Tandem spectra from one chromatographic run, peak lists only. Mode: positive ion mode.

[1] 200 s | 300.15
192.984: 999
281.973: 759
250.110: 559
282.949: 528
272.038: 198
240.029: 154
142.899: 108
264.071: 107
198.971: 106
255.997: 102
220.066: 101
243.055: 92
230.030: 89
265.068: 88
215.935: 88
255.100: 74
227.993: 73
240.890: 70
268.039: 66
123.036: 65
234.160: 65
183.914: 60

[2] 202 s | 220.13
202.960: 999
201.958: 798
184.899: 243
174.006: 180
175.990: 170
94.964: 153
191.922: 119
125.930: 109
177.945: 68
160.033: 59
160.888: 57
174.961: 47
176.991: 43
167.000: 42
114.055: 42
138.018: 37
145.930: 37
163.999: 36
139.923: 36
187.968: 28
147.993: 27
161.969: 27

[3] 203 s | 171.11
88.898: 999
152.930: 693
153.882: 350
125.949: 217
138.901: 188
110.934: 92
73.002: 77
124.963: 57
106.975: 51
127.036: 49
108.950: 46
142.958: 44
111.947: 38
57.999: 20
135.057: 19
66.952: 19
82.995: 18
115.037: 16
100.054: 15
123.002: 15
141.090: 14
84.956: 14

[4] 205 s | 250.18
232.001: 999
160.919: 351
205.948: 119
232.975: 98
203.926: 93
162.885: 91
189.985: 55
221.857: 42
207.998: 31
149.853: 30
163.890: 28
217.902: 27
87.972: 26
204.932: 26
214.034: 25
118.938: 24
155.977: 24
214.774: 23
184.058: 22
185.933: 22
191.944: 20
190.914: 19

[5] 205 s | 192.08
173.941: 999
159.910: 485
155.951: 143
174.902: 118
127.952: 114
150.989: 94
164.047: 50
97.957: 28
116.061: 26
121.968: 26
149.017: 21
83.915: 18
147.936: 18
118.913: 16
145.983: 14
133.936: 14
146.980: 14
120.938: 12
123.052: 12
135.058: 11
157.061: 11
149.959: 10

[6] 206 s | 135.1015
90.877: 999
118.948: 186
90.079: 103
73.999: 86
88.958: 66
72.876: 60
93.885: 58

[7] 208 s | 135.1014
88.913: 999
72.915: 639
116.914: 567
106.935: 176
90.992: 95
78.946: 44

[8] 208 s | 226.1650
207.985: 999
208.941: 709
170.100: 173
183.952: 156
190.012: 141
163.948: 139
177.848: 131
179.990: 116
165.945: 94
167.864: 91
193.865: 60
198.022: 47
197.062: 38
182.068: 32
182.986: 28
190.978: 28
141.822: 27
151.971: 21
162.964: 20
149.879: 18
155.953: 17
181.009: 16

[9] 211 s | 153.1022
83.878: 999
134.881: 869
135.915: 167
110.932: 112
124.938: 109
107.034: 47
92.992: 47
94.985: 40
96.976: 29
108.987: 27
69.923: 19
83.063: 13
121.983: 12

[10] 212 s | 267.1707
124.075: 999
182.117: 508
98.060: 265
86.060: 207
97.065: 158
267.169: 73
143.085: 36
209.127: 31
149.070: 23
52.923: 19

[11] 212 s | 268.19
249.999: 999
182.954: 829
106.900: 549
181.910: 381
116.923: 325
204.867: 272
208.882: 224
251.035: 206
209.985: 188
128.976: 150
105.960: 145
90.009: 136
222.028: 132
232.026: 105
236.078: 101
123.992: 96
149.892: 93
207.964: 84
226.016: 84
165.092: 83
224.029: 78
124.872: 75

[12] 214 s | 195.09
176.911: 999
137.873: 439
166.989: 164
162.904: 129
177.933: 126
148.939: 118
133.029: 102
88.996: 92
153.058: 84
150.889: 78
179.982: 67
107.988: 65
134.863: 48
149.976: 44
165.031: 43
137.034: 32
83.915: 29
135.958: 24
147.907: 23
158.996: 23
121.029: 21
123.970: 16

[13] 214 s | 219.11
200.946: 999
201.897: 300
190.933: 246
183.909: 151
203.207: 97
172.964: 96
174.039: 90
176.943: 82
94.899: 76
163.089: 63
175.039: 57
137.039: 55
186.972: 55
162.000: 54
175.844: 46
77.957: 44
204.003: 43
160.038: 40
159.022: 38
145.058: 33
182.999: 33
187.912: 32

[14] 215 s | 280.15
261.983: 999
263.057: 192
233.993: 135
252.048: 89
236.107: 83
219.907: 76
248.015: 74
216.095: 65
244.043: 52
192.082: 43
236.997: 40
235.025: 40
238.034: 39
206.084: 39
210.058: 38
217.982: 38
221.992: 37
184.971: 36
202.983: 33
179.861: 32
220.913: 26
190.996: 25

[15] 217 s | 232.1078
214.005: 999
204.037: 841
186.933: 100
159.004: 66
214.863: 52
172.898: 29
188.932: 17
188.001: 15
173.986: 12
185.998: 12
110.954: 11
103.911: 10
197.044: 10

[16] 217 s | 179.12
161.004: 999
107.881: 426
136.903: 316
161.949: 153
71.996: 100
150.905: 84
132.954: 49
135.011: 41
123.018: 36
163.992: 32
94.973: 26
58.997: 22
117.004: 20
119.015: 20
135.965: 16
148.817: 13
149.971: 13
100.960: 13
105.066: 12
122.059: 12

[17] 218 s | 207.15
188.899: 999
179.001: 274
150.905: 240
160.885: 231
164.959: 187
189.974: 148
162.976: 136
174.895: 130
191.869: 99
147.090: 87
137.039: 81
162.098: 75
71.992: 68
133.015: 54
122.048: 53
144.984: 52
148.988: 46
88.982: 45
96.974: 44
163.997: 43
129.078: 40
174.104: 38

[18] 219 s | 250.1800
231.992: 999
157.920: 908
161.003: 165
232.932: 124
204.019: 74
205.904: 55
189.937: 54
120.998: 45
217.949: 41
163.863: 40
234.972: 36
187.992: 34
180.003: 32
222.148: 30
162.969: 28
191.059: 27
206.897: 23
175.934: 23
219.144: 21
168.003: 20
207.892: 19
185.807: 19

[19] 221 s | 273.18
195.985: 999
231.040: 401
255.031: 167
120.958: 156
149.912: 116
148.934: 109
166.986: 58
212.952: 53
238.031: 50
101.953: 34
240.930: 34
209.014: 21
195.021: 20
150.969: 17
226.943: 16
255.970: 12
213.903: 12
244.925: 12
167.922: 12
228.957: 11

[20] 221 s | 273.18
196.101: 999
181.064: 452
213.090: 342
150.096: 326
231.138: 274
167.067: 265
149.089: 227
121.138: 209
241.085: 202
153.069: 161
149.060: 105
209.059: 92
102.121: 72
255.176: 66
198.067: 62
151.074: 44
195.081: 44
121.065: 40
168.106: 37
242.093: 36
139.072: 30
167.123: 29

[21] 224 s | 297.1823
234.005: 999
262.059: 803
122.881: 518
278.960: 396
260.985: 364
282.029: 235
279.987: 211
186.947: 105
252.009: 95
251.040: 68
233.092: 67
231.983: 63
278.045: 62
263.983: 52
281.029: 50
250.008: 40
265.051: 39
269.098: 38
234.958: 27
252.957: 26
238.079: 26
254.140: 24

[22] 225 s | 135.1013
88.959: 999
117.136: 517
69.045: 440
73.086: 385
91.033: 321

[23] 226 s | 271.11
166.941: 999
85.897: 546
253.003: 498
254.044: 187
255.965: 144
242.973: 121
226.964: 112
238.870: 86
225.073: 76
211.014: 68
225.950: 64
229.070: 59
193.902: 56
193.029: 56
211.969: 51
228.006: 39
181.963: 37
127.866: 32
234.987: 30
190.930: 26
183.038: 26
137.023: 25

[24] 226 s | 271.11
167.056: 999
86.096: 706
182.096: 71
228.106: 65
118.908: 55
110.035: 51
209.190: 43
185.069: 42
89.913: 42

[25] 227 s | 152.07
133.899: 999
135.012: 385
103.903: 290
123.857: 191
110.045: 185
121.942: 87
109.092: 59
96.059: 57
108.022: 55
111.035: 29
70.032: 17
122.833: 12

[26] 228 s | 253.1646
234.967: 999
207.012: 371
235.990: 124
176.980: 122
171.042: 96
133.008: 93
89.005: 74
197.006: 72
193.035: 70
190.994: 69
216.977: 63
221.066: 59
225.012: 56
122.973: 52
194.958: 50
98.980: 48
150.916: 45
146.967: 44
148.982: 36
181.069: 35
188.958: 35
153.904: 31

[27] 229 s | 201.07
182.862: 999
183.959: 858
158.921: 227
136.942: 147
172.982: 109
165.027: 108
154.981: 101
168.869: 96
140.956: 79
126.975: 72
150.853: 63
116.972: 53
156.130: 40
124.968: 38
157.994: 37
143.974: 35
144.932: 34
138.965: 34
142.084: 34
128.064: 31
156.942: 31
169.914: 30

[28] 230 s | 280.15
261.976: 999
236.048: 685
164.965: 273
194.008: 272
252.019: 171
165.944: 142
263.089: 138
234.085: 123
248.007: 119
220.019: 68
166.986: 59
243.957: 56
149.981: 54
184.944: 44
235.102: 43
148.994: 38
222.077: 33
153.949: 32
201.980: 30
237.029: 30
193.098: 29
218.014: 27

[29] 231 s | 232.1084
213.940: 999
203.974: 789
214.890: 110
186.940: 89
158.971: 74
172.943: 48
145.957: 25
197.004: 18
173.962: 16
185.979: 15
188.976: 12
99.946: 10
171.913: 10

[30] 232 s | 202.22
141.968: 999
99.929: 433
184.001: 411
184.997: 183
128.041: 102
146.042: 61
130.006: 56
156.020: 35
173.959: 34
172.869: 25
159.988: 21
85.936: 14
166.056: 12

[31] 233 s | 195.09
177.925: 999
176.903: 859
137.930: 338
167.060: 260
148.895: 146
162.935: 141
132.927: 107
153.004: 102
136.957: 80
152.033: 62
88.960: 62
121.945: 57
150.970: 54
134.976: 51
84.003: 43
149.983: 41
109.006: 39
138.979: 38
74.032: 35
123.962: 34
124.952: 30
111.003: 29

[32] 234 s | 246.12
159.981: 999
227.938: 767
113.981: 232
204.015: 131
228.883: 28
217.936: 14

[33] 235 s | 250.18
231.981: 999
203.974: 355
233.064: 150
222.015: 140
187.946: 110
206.046: 84
189.905: 82
163.053: 75
207.961: 68
218.071: 56
150.987: 47
192.009: 46
135.995: 46
136.969: 46
206.949: 42
204.926: 42
123.051: 41
163.923: 37
234.951: 37
191.060: 36
177.984: 36
150.048: 36

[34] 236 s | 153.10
134.925: 999
124.909: 322
108.917: 243
107.014: 238
110.912: 224
135.943: 151
83.963: 127
92.974: 93
97.059: 70
120.900: 48
109.982: 47
95.004: 34
69.929: 27
122.897: 26
80.959: 15

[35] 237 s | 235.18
85.917: 999
216.945: 507
178.965: 192
188.959: 109
207.027: 103
217.962: 87
192.938: 58
189.882: 43
137.986: 42
191.059: 40
175.071: 32
191.937: 31
202.943: 30
219.979: 27
164.948: 18
199.000: 16
163.977: 16
177.063: 15
152.914: 15
175.984: 14
149.137: 13
171.150: 12

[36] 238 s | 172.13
153.890: 999
155.009: 214
126.028: 58
127.893: 47
143.992: 46
111.840: 40
97.912: 39
89.936: 23
136.960: 23
129.914: 14
72.020: 14
126.916: 12
153.011: 11

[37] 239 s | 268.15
250.038: 999
250.935: 317
190.941: 116
221.984: 114
164.923: 87
233.071: 83
224.133: 77
120.983: 76
232.030: 72
105.923: 67
235.953: 66
226.044: 64
208.066: 63
240.104: 45
222.935: 35
209.094: 34
211.081: 34
145.042: 29
210.063: 24
206.905: 24
196.001: 23
204.071: 23

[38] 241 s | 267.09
248.923: 999
249.968: 165
221.013: 100
231.045: 95
181.915: 77
206.941: 68
178.962: 67
222.954: 66
235.001: 64
238.946: 63
203.046: 52
225.063: 48
207.990: 37
211.083: 36
194.938: 36
193.017: 31
151.104: 28
189.034: 26
209.019: 25
205.004: 24
221.985: 23
197.055: 23

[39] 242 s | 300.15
281.949: 999
282.974: 470
253.976: 304
263.996: 129
256.081: 116
233.936: 109
284.950: 104
264.940: 96
272.103: 92
239.997: 82
223.025: 72
211.024: 64
240.908: 63
214.053: 61
268.085: 54
262.006: 48
122.976: 47
255.036: 46
189.876: 42
232.070: 42
214.910: 40
219.960: 39

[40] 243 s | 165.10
123.873: 999
146.910: 991
136.959: 650
123.011: 528
133.911: 474
147.938: 264
118.994: 248
104.902: 192
119.853: 187
108.871: 86
69.895: 73
121.835: 54
138.104: 48
121.046: 47
105.955: 25
69.032: 15
90.967: 15
55.041: 11

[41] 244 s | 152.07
134.878: 999
133.927: 992
108.070: 445
109.887: 322
123.904: 293
103.881: 281
119.936: 143
107.011: 125
95.927: 121
108.882: 111
81.978: 75
105.952: 62
81.039: 56
93.933: 51
69.978: 39
89.028: 32
84.108: 27
87.917: 15
90.083: 12
92.917: 10

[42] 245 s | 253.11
235.033: 999
236.017: 148
206.977: 104
152.980: 88
193.004: 74
197.044: 63
220.932: 63
217.100: 60
225.094: 56
209.037: 49
170.984: 40
195.018: 34
190.981: 34
180.933: 32
189.020: 23
178.919: 23
210.021: 22
154.025: 22
189.955: 21
174.917: 20
162.964: 20
211.062: 19

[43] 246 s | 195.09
176.879: 999
137.882: 799
152.019: 347
148.947: 281
178.033: 198
150.858: 191
167.012: 183
109.921: 181
132.945: 139
134.956: 136
162.908: 110
152.986: 103
81.931: 84
165.009: 79
138.998: 69
135.941: 57
112.025: 56
149.913: 55
137.004: 51
86.035: 48
106.933: 40
131.075: 37

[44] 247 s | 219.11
200.976: 999
202.047: 334
172.968: 302
159.941: 216
174.962: 192
191.070: 170
158.917: 146
176.991: 124
203.027: 115
162.989: 106
189.096: 100
174.008: 84
186.989: 82
183.020: 60
154.943: 54
78.037: 51
203.949: 49
130.904: 44
146.940: 40
131.954: 39
137.041: 36
161.037: 34

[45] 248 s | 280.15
261.999: 999
233.989: 155
247.919: 138
262.956: 119
208.064: 100
219.952: 97
251.978: 71
243.999: 66
236.059: 59
192.062: 54
218.184: 48
216.028: 39
155.050: 34
234.958: 30
205.962: 30
222.124: 29
164.946: 26
221.044: 26
265.025: 26
165.970: 25
251.033: 24
179.978: 23

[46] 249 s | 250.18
231.963: 999
118.915: 861
160.919: 393
204.031: 261
129.888: 209
128.890: 175
232.960: 150
205.876: 102
190.113: 74
214.979: 73
192.102: 65
119.872: 62
130.956: 61
214.110: 61
221.893: 60
235.004: 53
217.979: 50
164.020: 48
173.988: 43
194.051: 43
90.940: 42
207.981: 40

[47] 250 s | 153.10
134.976: 999
124.913: 285
110.916: 195
108.952: 172
94.941: 150
84.005: 135
106.855: 102
92.956: 81
109.993: 67
135.998: 58
111.948: 29
107.992: 24
138.120: 19
120.876: 17

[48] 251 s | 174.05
146.012: 999
155.970: 943
131.907: 324
156.883: 243
141.818: 126
113.923: 71
103.970: 71
117.881: 63
159.086: 60
144.902: 56
143.908: 31
131.122: 15
137.910: 13
112.880: 10

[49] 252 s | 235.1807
85.902: 999
216.936: 307
179.016: 163
188.978: 152
217.977: 54
174.944: 46
207.083: 35
192.969: 33
149.917: 32
161.017: 26
219.896: 25
202.866: 24
199.011: 21
189.906: 19
146.929: 18
191.059: 17
176.037: 13
152.863: 12
163.011: 11
138.051: 11
177.107: 11

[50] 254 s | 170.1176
153.897: 999
139.929: 188
154.966: 139
113.952: 93
111.969: 78
125.953: 75
144.019: 49
89.059: 40
89.968: 33
98.973: 24
137.111: 20
156.859: 18
74.018: 16
110.990: 15
71.900: 15
115.875: 15
128.886: 14
81.045: 13
130.025: 13
108.920: 12
86.004: 12
140.827: 11

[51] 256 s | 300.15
227.058: 999
184.015: 107
211.076: 41
274.902: 19
67.044: 19
193.050: 18
257.954: 18
88.985: 18
195.936: 18
51.965: 17
162.987: 17
61.029: 17

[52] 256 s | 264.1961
171.991: 999
246.000: 780
90.907: 276
134.965: 231
218.038: 213
246.934: 100
222.050: 82
174.872: 69
236.053: 62
219.047: 54
163.935: 53
220.031: 49
204.047: 44
228.009: 40
199.908: 39
173.980: 35
161.036: 31
124.085: 29
190.787: 29
138.070: 28
228.838: 28
249.150: 27

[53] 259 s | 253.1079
234.996: 999
206.964: 351
192.927: 184
152.923: 166
209.071: 143
220.949: 138
235.945: 131
225.034: 125
216.945: 102
196.999: 76
188.978: 58
152.062: 54
181.033: 52
175.082: 48
170.944: 39
211.004: 37
238.089: 37
168.079: 35
167.065: 34
165.065: 34
198.932: 33
166.042: 29

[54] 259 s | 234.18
215.961: 999
216.930: 690
205.939: 252
198.863: 200
174.855: 189
187.959: 131
173.925: 121
192.013: 77
190.040: 70
160.976: 55
147.066: 51
163.973: 50
205.015: 49
178.056: 48
188.982: 42
152.054: 40
175.949: 39
190.958: 39
218.987: 37
202.017: 36
162.102: 34
121.005: 32

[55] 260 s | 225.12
206.944: 999
180.942: 169
178.948: 160
207.915: 117
192.916: 105
139.881: 78
164.921: 74
196.976: 73
183.007: 65
150.929: 51
160.883: 51
189.092: 46
152.930: 43
122.864: 36
180.045: 35
209.990: 29
163.052: 27
137.049: 26
134.942: 24
194.966: 21
147.031: 21
176.920: 19

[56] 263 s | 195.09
176.888: 999
137.895: 541
166.929: 464
148.918: 356
152.928: 235
88.949: 144
133.035: 125
135.033: 118
104.904: 118
91.927: 99
178.029: 99
150.868: 79
165.068: 66
78.898: 66
121.053: 58
106.982: 56
95.062: 53
125.019: 52
135.977: 39
124.006: 34
119.029: 33
131.065: 32

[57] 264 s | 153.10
134.925: 999
124.954: 274
92.991: 149
136.022: 119
108.861: 116
110.917: 113
106.892: 110
94.962: 99
83.911: 73
68.934: 20
123.007: 16
71.007: 15

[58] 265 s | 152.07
134.872: 999
133.957: 409
123.911: 402
109.893: 192
103.856: 140
119.851: 104
107.958: 70
109.078: 58
122.027: 48
111.115: 35
95.954: 20
95.095: 18
106.927: 17
132.946: 16
106.109: 13
93.883: 11

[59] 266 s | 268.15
250.047: 999
250.932: 260
147.971: 224
221.944: 171
240.057: 80
237.118: 77
226.000: 75
232.091: 75
223.890: 74
235.881: 70
120.839: 66
208.028: 58
186.059: 50
222.935: 48
210.018: 46
209.090: 45
233.057: 44
191.960: 43
171.901: 37
190.831: 35
160.883: 35
206.927: 33

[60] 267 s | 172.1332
154.889: 999
154.017: 523
111.902: 177
108.905: 166
92.867: 63
125.903: 57
127.867: 25
88.928: 22
143.901: 19
114.003: 15
85.942: 12

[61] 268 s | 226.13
207.982: 999
134.945: 444
183.868: 198
208.967: 194
169.947: 151
180.030: 145
193.888: 120
198.061: 108
134.008: 99
165.958: 98
180.845: 88
161.886: 63
189.905: 48
196.061: 47
90.935: 44
182.077: 33
151.924: 32
211.054: 29
148.002: 28
141.842: 24
139.889: 24
167.092: 24

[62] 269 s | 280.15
148.881: 999
261.990: 348
120.873: 194
262.934: 68
233.999: 59
251.951: 56
247.959: 43
235.993: 34
220.890: 31
220.026: 28
193.969: 20
243.923: 17
100.010: 16
206.035: 15
191.051: 15
218.036: 14
215.969: 14
245.125: 13
234.981: 13
212.022: 12
131.963: 11

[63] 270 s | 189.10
170.958: 999
160.967: 454
146.938: 229
174.085: 201
156.958: 176
142.965: 172
130.831: 155
145.928: 144
172.015: 142
143.852: 86
132.905: 76
144.990: 70
118.981: 64
131.956: 64
135.041: 51
159.973: 43
141.130: 38
129.899: 37
158.100: 36
117.048: 28
168.859: 28
148.053: 25

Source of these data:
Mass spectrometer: LTQ Orbitrap XL
Study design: Non-target screening of polar organic contaminants in Swiss wastewater effluent using high resolution MS/MS.
Preparation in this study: LC-HRMS/MS on LTQ Orbitrap XL, positive electrospray ionization mode.
Method: positive mode, LTQ Orbitrap XL
Material: wastewater effluent
Study: Characterising Swiss Wastewater with HR-MS/MS 2014
MassIVE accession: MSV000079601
